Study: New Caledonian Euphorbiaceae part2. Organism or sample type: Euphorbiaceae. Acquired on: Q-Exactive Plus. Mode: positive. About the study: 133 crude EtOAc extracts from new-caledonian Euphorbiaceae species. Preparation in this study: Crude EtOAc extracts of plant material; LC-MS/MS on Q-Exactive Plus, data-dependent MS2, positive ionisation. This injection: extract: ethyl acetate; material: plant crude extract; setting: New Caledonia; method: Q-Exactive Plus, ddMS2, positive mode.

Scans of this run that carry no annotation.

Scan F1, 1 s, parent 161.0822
ProductMz|height [%]
54.0346|8.4
68.0500|37.0
79.0295|8.4
92.0501|7.8
93.0452|71.5
94.0529|4.6
95.0609|10.2
96.0450|25.6
105.0701|5.7
107.0608|8.2
108.0559|6.8
119.0609|20.7
119.0858|4.6
120.0559|87.5
121.0636|29.5
133.1022|5.1
134.0714|19.7
161.0823|100.0

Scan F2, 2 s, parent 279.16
ProductMz|height [%]
57.0706|4.4
149.0234|100.0

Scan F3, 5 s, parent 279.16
ProductMz|height [%]
57.0705|4.2
65.9098|16.8
149.0234|100.0
150.0272|4.5
219.0565|4.7

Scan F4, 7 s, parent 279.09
ProductMz|height [%]
57.0706|5.4
71.0863|4.3
149.0234|100.0
150.0265|5.4
219.0575|5.0
279.0930|26.1

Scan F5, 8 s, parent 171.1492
ProductMz|height [%]
55.0550|4.8
72.0450|83.3
83.0863|29.7
89.0714|100.0
171.1491|89.6

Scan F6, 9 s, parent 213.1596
ProductMz|height [%]
69.9227|5.1
88.0762|100.0
200.1469|5.7
213.1602|10.3

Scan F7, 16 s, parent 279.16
ProductMz|height [%]
57.0705|4.2
71.0863|5.3
149.0234|100.0

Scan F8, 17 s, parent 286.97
ProductMz|height [%]
63.9478|100.0
93.8597|4.8
103.9506|5.5
139.0059|35.7
174.8754|4.7
174.9612|22.2
286.9715|5.3

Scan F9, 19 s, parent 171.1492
ProductMz|height [%]
65.8907|16.9
72.0450|64.3
83.0859|20.5
89.0714|100.0
171.1496|89.0

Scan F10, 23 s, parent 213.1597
ProductMz|height [%]
53.6739|5.4
65.2871|8.2
65.2901|41.2
88.0761|100.0
202.7213|6.1
213.1601|11.2

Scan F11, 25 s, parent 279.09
ProductMz|height [%]
57.0707|6.2
65.8882|5.9
65.8916|11.3
65.8947|4.2
149.0233|100.0
279.0938|22.4

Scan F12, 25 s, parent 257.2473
ProductMz|height [%]
57.0705|7.0
63.9494|100.0
69.0706|5.2
231.9916|5.7

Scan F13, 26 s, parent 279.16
ProductMz|height [%]
71.0862|4.6
149.0234|100.0
150.0265|4.6
219.0571|5.0

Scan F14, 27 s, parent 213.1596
ProductMz|height [%]
88.0761|100.0
114.0556|7.1
131.0824|6.0
142.9412|5.1
213.1599|10.2

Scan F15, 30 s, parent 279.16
ProductMz|height [%]
57.0706|4.9
149.0233|100.0
219.0568|6.9

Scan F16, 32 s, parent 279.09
ProductMz|height [%]
63.9487|31.7
63.9525|19.5
71.0858|5.1
149.0234|100.0
279.0923|29.0

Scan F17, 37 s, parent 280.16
ProductMz|height [%]
65.8848|6.9
65.8913|9.9
65.8945|10.7
149.0233|100.0
150.0259|9.7

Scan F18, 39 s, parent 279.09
ProductMz|height [%]
57.0706|4.1
149.0235|100.0
150.0275|4.1
219.0569|4.6
279.0939|24.4

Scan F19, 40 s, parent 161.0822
ProductMz|height [%]
54.0344|9.5
68.0501|33.5
93.0453|73.7
95.0609|13.2
96.0447|29.2
105.0704|8.0
111.0557|6.2
119.0610|7.4
119.0855|10.8
120.0559|73.1
121.0397|6.3
121.0635|27.9
134.0712|13.2
136.0504|4.9
158.1340|5.5
161.0823|100.0

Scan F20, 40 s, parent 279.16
ProductMz|height [%]
57.0705|4.0
149.0234|100.0
219.0574|4.6

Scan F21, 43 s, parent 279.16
ProductMz|height [%]
71.0861|9.4
149.0233|100.0
219.0566|4.2

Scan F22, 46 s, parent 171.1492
ProductMz|height [%]
72.0450|72.7
83.0859|23.3
89.0714|100.0
171.1492|89.8

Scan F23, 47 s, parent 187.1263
ProductMz|height [%]
63.9472|100.0
69.9704|4.8
83.0861|9.0
88.0220|70.7
187.1264|7.8

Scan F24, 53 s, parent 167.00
ProductMz|height [%]
61.0113|30.2
62.9906|12.2
71.9299|9.8
72.9376|9.5
78.0139|20.7
79.0217|52.5
90.9481|15.2
114.9863|11.0
115.9641|8.6
116.9094|18.5
134.9198|100.0
139.0003|18.6
141.0160|16.1
142.9669|50.1
143.9669|14.2
150.9510|14.1
152.9304|23.5
157.0110|89.6

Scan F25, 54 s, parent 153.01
ProductMz|height [%]
61.0113|18.8
63.0071|19.1
70.9424|11.5
71.9299|18.3
72.9377|16.3
79.0218|46.9
90.9481|9.7
101.0137|40.3
109.0111|70.5
111.9686|24.5
114.0031|17.2
118.0163|10.4
122.9408|12.8
123.0084|100.0
130.9666|21.6
141.0159|16.3
148.9770|26.9
150.9508|8.0

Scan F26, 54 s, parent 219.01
ProductMz|height [%]
61.0113|28.0
62.0191|4.7
63.0071|4.3
79.0217|4.8
134.9561|50.3
139.0001|4.9
150.9510|41.0
152.9667|17.7
157.0110|56.6
158.0142|13.5
159.0065|100.0
168.9618|8.3
174.9513|10.6
178.9461|11.0
192.9621|79.6
196.9569|6.7
200.9997|6.9
219.0098|12.8

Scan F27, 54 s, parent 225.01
ProductMz|height [%]
55.9351|11.7
61.0113|15.7
62.0191|100.0
64.0149|9.0
71.9298|18.1
72.9377|11.3
90.9480|13.5
105.9173|6.0
118.9250|10.2
134.9562|8.0
137.0117|21.9
146.9959|13.5
150.9510|8.5
155.0220|6.6
165.0065|77.1
166.0076|9.5
178.9455|5.6
183.0170|6.6

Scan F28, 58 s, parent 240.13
ProductMz|height [%]
84.0812|26.2
84.9601|32.1
136.1119|4.7
162.9735|21.9
178.1339|15.4
180.9840|15.9
194.1287|100.0
195.1322|7.4
196.1445|5.2

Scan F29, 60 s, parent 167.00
ProductMz|height [%]
61.0113|27.7
71.9298|9.2
72.9375|6.9
78.0139|11.7
79.0217|33.7
88.9530|6.7
90.9481|10.3
107.0858|5.7
116.9094|14.0
134.9197|80.7
139.0001|19.0
141.0159|15.7
142.9669|43.1
143.9672|12.0
149.0234|6.7
150.9505|6.8
152.9303|19.6
157.0108|100.0

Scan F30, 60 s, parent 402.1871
ProductMz|height [%]
84.0813|9.7
194.1287|42.2
240.1341|100.0
241.1373|7.1
312.1552|4.2
384.1755|11.3
402.1868|41.8

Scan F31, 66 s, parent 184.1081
ProductMz|height [%]
84.0812|72.3
109.0763|4.7
110.0602|6.0
110.0714|5.9
135.0552|8.6
142.0862|6.0
152.0817|100.0
153.0855|4.9
184.1079|88.6

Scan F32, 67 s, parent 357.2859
ProductMz|height [%]
96.0811|14.8
113.1075|5.2
114.0915|95.4
131.1179|34.1
209.1647|25.2
226.1913|7.3
227.1751|100.0
228.1788|7.9
244.2017|56.2
322.2488|12.1
339.2755|12.3
340.2587|32.9
341.2626|4.4
357.2856|53.0

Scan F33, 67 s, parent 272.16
ProductMz|height [%]
61.0112|1.8
79.0216|1.9
128.0820|2.4
146.0811|2.6
170.0923|24.4
188.1030|9.1
193.9535|1.8
210.1235|1.9
211.1073|4.1
212.1393|23.8
218.8685|1.7
254.1497|34.6
255.1524|3.1
272.1602|100.0

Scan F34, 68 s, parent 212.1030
ProductMz|height [%]
60.0451|5.2
84.0812|100.0
85.0401|14.2
88.0761|4.5
94.0655|22.0
126.0915|13.1
168.1130|23.8

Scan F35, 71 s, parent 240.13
ProductMz|height [%]
84.9601|100.0
102.9704|9.1
162.9734|68.5
166.0973|16.5
180.9840|58.4
240.1339|92.8

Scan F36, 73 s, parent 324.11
ProductMz|height [%]
57.0705|8.8
61.0112|13.2
65.0885|50.8
79.0219|13.6
163.0380|14.0
197.9097|9.5
212.8972|9.7
228.9284|100.0
230.9076|13.4
245.9310|71.4
246.9385|84.5
263.9419|59.0
294.1781|46.2

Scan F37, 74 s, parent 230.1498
ProductMz|height [%]
184.1443|100.0
185.1479|6.6
194.1286|14.3
212.1391|17.3
230.1497|31.8

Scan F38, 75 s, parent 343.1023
ProductMz|height [%]
69.0341|4.6
81.0340|14.5
85.0289|6.5
109.0287|6.7
140.0469|10.5
151.0392|4.9
155.0707|4.8
181.0494|100.0
182.0530|7.3

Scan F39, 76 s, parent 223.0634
ProductMz|height [%]
55.0185|18.8
55.9350|6.8
61.0113|5.5
62.0191|58.1
71.9298|6.7
72.9377|4.7
77.0061|8.8
87.0445|95.9
90.9480|6.1
105.0007|69.9
118.9251|4.9
119.0163|100.0
134.9557|4.1
137.0267|4.6
155.9747|4.2

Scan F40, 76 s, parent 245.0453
ProductMz|height [%]
61.0112|12.2
79.0216|5.3
88.9529|9.3
109.0261|21.1
134.9199|23.8
137.9433|8.0
149.9433|11.8
150.9511|10.9
157.0108|16.3
159.0085|89.5
166.9952|40.8
167.9536|64.8
184.9326|10.4
184.9700|13.4
185.0057|34.4
185.9642|100.0
212.8973|8.6
230.9069|14.8

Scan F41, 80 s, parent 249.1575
ProductMz|height [%]
65.8885|1.5
65.8946|1.9
65.8978|1.9
79.0217|1.7
150.9514|1.7
170.9142|21.7
185.1675|1.6
186.9270|2.0
188.9248|36.5
208.0806|1.5
249.1572|100.0

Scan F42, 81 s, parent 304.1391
ProductMz|height [%]
60.0451|11.1
69.0339|8.9
69.0704|23.9
71.0861|10.2
81.0339|5.9
85.0288|80.6
97.0287|50.4
99.0444|5.2
103.0393|8.5
109.0286|13.6
114.0914|20.3
127.0391|17.3
142.0862|100.0
156.1021|5.9
184.0967|94.7
185.0996|5.4
208.0967|18.4
250.1069|8.1

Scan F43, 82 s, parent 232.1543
ProductMz|height [%]
55.0549|6.1
69.0705|5.0
96.0814|4.9
101.0599|4.1
114.0915|100.0
115.0949|4.6
132.1019|17.2
214.1436|24.1

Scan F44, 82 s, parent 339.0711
ProductMz|height [%]
147.0439|14.1
163.0388|27.6
177.0178|4.1
203.0337|100.0
204.0373|7.2
205.0490|4.5
231.0285|10.4
261.0402|5.0
279.0495|4.5

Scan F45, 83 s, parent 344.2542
ProductMz|height [%]
89.0601|6.9
96.0810|4.9
114.0915|100.0
131.1178|18.8
227.1751|33.4
228.1594|12.5
244.2016|12.4
326.2433|13.6
327.2256|10.2

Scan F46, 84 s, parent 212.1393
ProductMz|height [%]
84.0812|15.2
126.1027|6.3
166.1338|100.0
167.1374|8.1
194.1287|27.2
212.1393|15.9

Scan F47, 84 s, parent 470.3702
ProductMz|height [%]
96.0811|21.9
113.1077|7.7
114.0916|100.0
131.1180|19.0
209.1649|44.5
226.1915|19.2
227.1752|87.5
228.1593|12.1
228.1793|7.4
244.2018|40.2
322.2487|29.0
339.2760|11.1
340.2589|41.6
357.2857|42.6
435.3299|5.9
452.3604|17.1
453.3437|23.7
470.3698|43.6

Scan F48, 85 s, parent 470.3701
ProductMz|height [%]
96.0812|21.5
114.0915|100.0
131.1180|20.5
209.1647|39.1
226.1911|17.0
227.1752|78.5
228.1787|20.1
244.2018|38.9
322.2491|22.0
323.2511|10.7
340.2578|28.3
341.2635|13.4
357.2857|31.9
358.2899|15.9
452.3589|11.7
453.3464|20.0
454.3464|12.6
470.3699|24.8

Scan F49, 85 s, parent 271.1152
ProductMz|height [%]
52.0620|6.6
61.0113|8.4
62.0189|10.1
63.9959|22.1
63.9996|100.0
79.0218|8.5
85.0568|6.5
90.9477|5.9
104.9560|6.1
131.9529|10.6
147.0444|8.7
149.9638|11.3
153.0182|6.6
193.9526|12.4
202.1071|7.1
271.1159|56.8

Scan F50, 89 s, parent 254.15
ProductMz|height [%]
176.9113|4.5
179.1055|6.6
180.1130|34.2
194.1286|7.1
222.1235|100.0
223.1269|8.7
236.1393|11.0

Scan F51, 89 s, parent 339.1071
ProductMz|height [%]
119.0493|7.8
145.0284|15.2
147.0439|100.0
163.0390|4.0
177.0546|47.1
203.0336|29.5

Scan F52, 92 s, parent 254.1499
ProductMz|height [%]
84.0812|22.8
166.1339|4.1
194.1287|80.7
195.1320|6.3
254.1497|100.0

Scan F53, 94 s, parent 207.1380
ProductMz|height [%]
67.0548|14.2
85.0652|12.6
93.0703|10.6
95.0858|100.0
105.0701|10.6
107.0857|24.8
119.0856|25.1
121.1012|19.9
123.0805|74.9
123.1167|9.7
137.0961|7.8
147.1167|20.5
149.0960|76.3
161.1323|28.0
165.1271|15.0
184.9690|13.2
189.1272|27.7
207.1378|35.7

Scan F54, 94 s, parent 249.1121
ProductMz|height [%]
129.0701|20.0
131.0856|34.2
143.0852|11.8
157.0647|14.8
159.0804|70.6
161.0961|25.5
170.9136|8.3
171.0803|17.6
173.0597|7.7
187.0754|53.1
188.0793|7.4
188.9249|16.7
189.0909|29.2
199.0748|8.3
204.0781|29.6
216.0778|12.9
231.1016|18.6
249.1120|100.0

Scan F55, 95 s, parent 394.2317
ProductMz|height [%]
63.9168|2.6
63.9206|1.4
107.0495|2.0
266.1839|26.4
267.1880|1.9
377.2061|1.7
394.2317|100.0

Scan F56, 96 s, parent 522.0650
ProductMz|height [%]
65.8878|13.1
150.9513|25.7
191.9539|12.6
192.9616|32.1
204.9613|28.7
221.9644|12.1
281.9980|13.0
294.9731|38.0
296.0120|11.5
309.9906|11.0
312.0077|22.6
324.0076|11.0
328.0028|49.0
329.0092|11.2
340.0009|23.4
341.9825|100.0
343.9972|20.9
401.0134|22.7

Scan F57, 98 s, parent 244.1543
ProductMz|height [%]
85.0653|75.0
113.0600|45.8
114.0916|100.0
115.0950|4.3
132.1019|18.5

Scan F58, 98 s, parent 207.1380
ProductMz|height [%]
67.0549|12.9
85.0653|10.6
95.0859|100.0
105.0701|11.8
107.0858|20.9
119.0857|27.5
121.1014|17.6
123.0806|73.7
123.1168|7.6
133.1012|7.8
147.1168|19.3
149.0961|58.3
161.1324|28.6
165.1274|13.2
171.1166|7.7
184.9692|15.4
189.1273|22.8
207.1380|28.8

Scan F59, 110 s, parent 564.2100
ProductMz|height [%]
95.0109|9.0
113.0210|13.2
163.0752|12.2
185.0422|20.0
189.0907|4.9
201.0369|15.5
202.0595|38.8
203.0520|100.0
204.0562|14.6
204.0754|68.4
205.0803|21.1
353.1376|20.0
383.1467|5.5
564.2146|24.5

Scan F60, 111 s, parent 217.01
ProductMz|height [%]
61.0113|11.9
114.0914|11.7
115.0949|12.6
139.0001|6.8
157.0109|100.0
